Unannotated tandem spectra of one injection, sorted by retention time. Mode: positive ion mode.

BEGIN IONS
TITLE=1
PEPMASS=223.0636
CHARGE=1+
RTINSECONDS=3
52.7154 22
55.8675 25
62.5102 23
63.6644 21
73.4627 25
73.5566 22
80.3071 22
85.2456 24
89.6516 20
91.7988 20
92.1840 25
133.6764 23
154.2884 25
173.5228 100
207.5204 24
209.0132 88
212.6051 24
END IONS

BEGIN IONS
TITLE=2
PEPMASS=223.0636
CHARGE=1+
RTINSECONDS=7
55.8915 67
114.0671 81
157.1429 94
209.0132 100
END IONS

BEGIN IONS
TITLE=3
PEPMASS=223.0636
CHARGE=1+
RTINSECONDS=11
62.9745 52
67.9291 64
79.0225 47
85.8841 48
94.9975 54
209.0126 100
END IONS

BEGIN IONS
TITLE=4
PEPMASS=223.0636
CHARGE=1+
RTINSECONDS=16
62.0943 42
71.9441 30
78.8755 32
95.0540 37
149.0245 33
149.8301 27
177.9625 34
209.0130 100
215.7654 33
END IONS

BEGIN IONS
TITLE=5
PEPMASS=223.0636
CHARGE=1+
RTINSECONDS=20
80.0345 51
94.0992 43
117.0043 45
131.9877 46
209.0131 100
END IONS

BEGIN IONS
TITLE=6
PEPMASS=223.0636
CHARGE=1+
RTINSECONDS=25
62.9998 28
178.0508 25
180.1024 29
209.0125 100
END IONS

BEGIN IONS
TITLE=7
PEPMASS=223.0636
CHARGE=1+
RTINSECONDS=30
50.0518 18
76.9672 18
84.9602 41
209.0134 100
215.9832 19
END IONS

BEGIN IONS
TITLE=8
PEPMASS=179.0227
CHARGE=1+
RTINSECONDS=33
84.9599 100
88.9532 6
102.9712 16
END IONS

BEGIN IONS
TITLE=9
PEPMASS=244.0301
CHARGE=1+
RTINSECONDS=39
56.9179 4
120.0115 100
121.0154 6
122.0082 95
122.0280 29
124.0229 28
125.0271 4
153.9793 28
END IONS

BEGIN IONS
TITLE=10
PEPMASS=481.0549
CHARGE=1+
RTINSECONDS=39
106.0500 87
126.0220 100
251.0386 7
END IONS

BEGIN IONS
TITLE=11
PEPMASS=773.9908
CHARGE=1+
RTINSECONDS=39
118.1503 26
148.0049 100
197.9910 25
256.2587 25
276.8650 26
282.7896 24
362.7651 27
371.3364 29
378.8413 28
386.7796 34
399.3429 25
428.9660 29
429.9737 39
579.8141 31
707.6218 28
718.1910 30
END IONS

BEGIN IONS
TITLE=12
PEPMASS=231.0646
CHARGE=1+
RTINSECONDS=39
88.0395 46
106.0507 100
126.0226 6
END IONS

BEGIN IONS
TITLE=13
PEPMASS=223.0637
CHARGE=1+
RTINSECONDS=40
53.1256 30
63.6654 23
63.7044 21
70.8756 23
71.1677 21
77.7506 20
99.2402 19
173.5230 100
187.7571 24
209.0133 93
END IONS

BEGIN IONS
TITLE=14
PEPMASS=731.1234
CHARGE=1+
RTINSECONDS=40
106.0500 11
126.0221 60
251.0366 100
376.0507 8
END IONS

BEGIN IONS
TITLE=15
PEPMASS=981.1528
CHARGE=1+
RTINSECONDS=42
104.0711 28
164.9211 23
176.1232 18
207.1151 20
229.0867 24
251.0391 100
291.6903 19
429.9723 21
599.7612 20
END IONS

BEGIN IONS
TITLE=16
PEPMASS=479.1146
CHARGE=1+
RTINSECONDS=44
104.0715 100
118.0017 24
179.1303 28
289.7546 30
426.9275 31
END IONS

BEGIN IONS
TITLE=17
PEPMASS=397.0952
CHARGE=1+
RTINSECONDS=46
128.0352 2
143.0200 3
154.1185 2
201.0380 9
219.0475 28
261.0470 3
321.0815 4
335.0959 16
335.1179 2
348.2818 2
351.0918 4
373.8997 2
379.0876 12
386.9389 3
397.0953 100
END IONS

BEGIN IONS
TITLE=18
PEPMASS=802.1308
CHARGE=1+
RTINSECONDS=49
95.1150 13
249.9792 76
291.9887 28
292.9970 51
305.1036 14
307.9837 31
318.0035 100
335.3517 16
386.9597 15
396.3785 17
411.0246 28
727.3103 14
END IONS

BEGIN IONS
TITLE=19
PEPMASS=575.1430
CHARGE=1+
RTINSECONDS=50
50.0285 1
63.9044 2
70.0342 1
82.9073 1
116.0452 1
117.9398 1
219.0491 6
261.0477 4
266.2754 1
305.0493 2
317.0845 1
321.0808 2
351.0923 5
361.0761 2
379.0853 17
397.0952 22
495.1371 2
499.1295 2
513.1414 10
554.3569 1
557.1298 9
575.1432 100
END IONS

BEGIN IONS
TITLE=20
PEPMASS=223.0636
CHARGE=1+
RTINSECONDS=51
55.9366 17
68.0660 18
75.9547 22
75.9645 18
89.9141 19
110.1305 20
202.8096 18
209.0132 100
END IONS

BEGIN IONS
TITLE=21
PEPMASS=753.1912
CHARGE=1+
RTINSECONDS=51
71.0724 4
72.0118 5
79.0844 4
178.7923 6
357.0721 5
397.0981 22
575.1468 22
753.1909 100
END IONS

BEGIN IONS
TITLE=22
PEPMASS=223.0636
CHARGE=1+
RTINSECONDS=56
52.0158 43
76.0243 55
139.1734 49
209.0123 100
210.7689 53
END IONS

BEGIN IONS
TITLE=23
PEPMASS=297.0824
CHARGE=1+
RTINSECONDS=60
52.0208 11
83.0037 12
99.9485 12
206.7548 16
208.9653 14
267.0013 46
283.0303 100
END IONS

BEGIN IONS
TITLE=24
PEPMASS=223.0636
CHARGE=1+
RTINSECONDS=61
55.9227 28
110.1133 29
197.0176 29
209.0132 100
END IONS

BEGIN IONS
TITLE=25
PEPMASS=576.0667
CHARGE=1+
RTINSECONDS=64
112.0507 100
170.0853 6
184.9676 5
201.9470 6
218.9510 22
237.9910 43
254.9941 8
277.0127 42
294.0179 32
303.3340 7
311.9819 40
329.9940 13
386.7283 6
386.7643 7
386.7942 7
446.2393 5
END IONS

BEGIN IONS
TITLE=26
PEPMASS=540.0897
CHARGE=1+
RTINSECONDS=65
112.0515 20
143.0536 5
156.7999 4
176.8633 4
183.0024 4
224.9843 16
237.9908 100
239.0000 9
254.9940 34
266.9951 8
277.0129 88
278.0216 7
289.3173 4
294.0160 70
END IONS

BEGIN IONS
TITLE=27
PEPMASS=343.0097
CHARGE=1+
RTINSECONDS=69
78.1053 17
79.9322 17
127.1611 19
183.9814 25
184.9889 30
212.8440 20
237.9929 100
END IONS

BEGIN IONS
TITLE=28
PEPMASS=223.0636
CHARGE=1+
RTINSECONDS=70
55.4988 18
58.1167 17
97.5953 19
100.5957 18
108.7160 17
122.5718 20
138.8925 21
173.5261 100
202.4380 15
209.0126 23
END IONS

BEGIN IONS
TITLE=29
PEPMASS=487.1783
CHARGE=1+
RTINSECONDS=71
78.8791 6
84.9119 6
93.9509 7
112.0514 100
117.1504 7
220.1537 6
336.8712 7
400.2740 7
447.4667 6
458.5622 6
END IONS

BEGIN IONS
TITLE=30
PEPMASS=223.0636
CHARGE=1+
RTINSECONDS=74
66.0114 74
70.0681 71
80.0763 62
87.8644 70
149.8714 67
209.0125 100
218.9572 59
END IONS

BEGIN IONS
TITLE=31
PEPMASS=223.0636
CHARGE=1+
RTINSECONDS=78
60.4615 20
73.8574 24
81.0958 20
85.3297 22
105.4147 22
107.3731 19
119.3571 20
131.9875 33
173.5196 100
209.0132 84
END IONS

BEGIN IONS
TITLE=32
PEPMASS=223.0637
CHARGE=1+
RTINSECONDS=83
56.9301 22
199.1703 24
202.8294 20
209.0132 100
219.8381 22
END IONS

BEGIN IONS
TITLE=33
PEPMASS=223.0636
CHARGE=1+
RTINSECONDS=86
55.0175 23
91.9560 33
125.8361 28
202.7910 24
209.0134 100
END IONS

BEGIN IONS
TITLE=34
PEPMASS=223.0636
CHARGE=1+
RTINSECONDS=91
136.9463 25
149.0239 39
169.9332 37
173.0614 27
183.9418 27
209.0126 100
209.8116 27
END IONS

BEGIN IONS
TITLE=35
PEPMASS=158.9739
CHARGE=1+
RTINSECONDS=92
88.9690 12
90.9485 100
91.0581 14
105.0041 25
108.9591 44
110.0969 6
113.9644 23
116.9665 8
117.0403 14
130.0806 5
130.9801 6
130.9825 6
144.9978 6
148.9905 10
END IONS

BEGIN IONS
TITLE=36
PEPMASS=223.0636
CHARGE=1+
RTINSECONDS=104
65.8668 18
102.4784 20
131.9879 19
136.2191 20
173.5251 100
209.0129 32
END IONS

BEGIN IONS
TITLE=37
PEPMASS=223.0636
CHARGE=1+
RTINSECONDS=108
69.0758 22
83.9703 19
85.0377 19
116.0731 21
129.9554 19
163.2077 23
209.0130 100
220.2693 19
END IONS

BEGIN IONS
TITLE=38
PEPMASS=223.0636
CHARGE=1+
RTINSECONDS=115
63.0548 19
80.0286 20
104.1024 21
106.9028 21
154.1605 20
187.2060 21
209.0131 100
210.0952 20
210.9557 24
217.9585 24
END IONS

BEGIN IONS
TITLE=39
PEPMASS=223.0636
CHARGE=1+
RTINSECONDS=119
70.9657 30
86.0856 26
181.1526 27
209.0128 100
END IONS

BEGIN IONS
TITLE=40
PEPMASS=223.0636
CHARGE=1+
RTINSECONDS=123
57.0636 22
60.0042 25
145.8961 19
209.0133 100
END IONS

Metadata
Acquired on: Thermo Fusion
Material: metabolite standards
Run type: standard
Project: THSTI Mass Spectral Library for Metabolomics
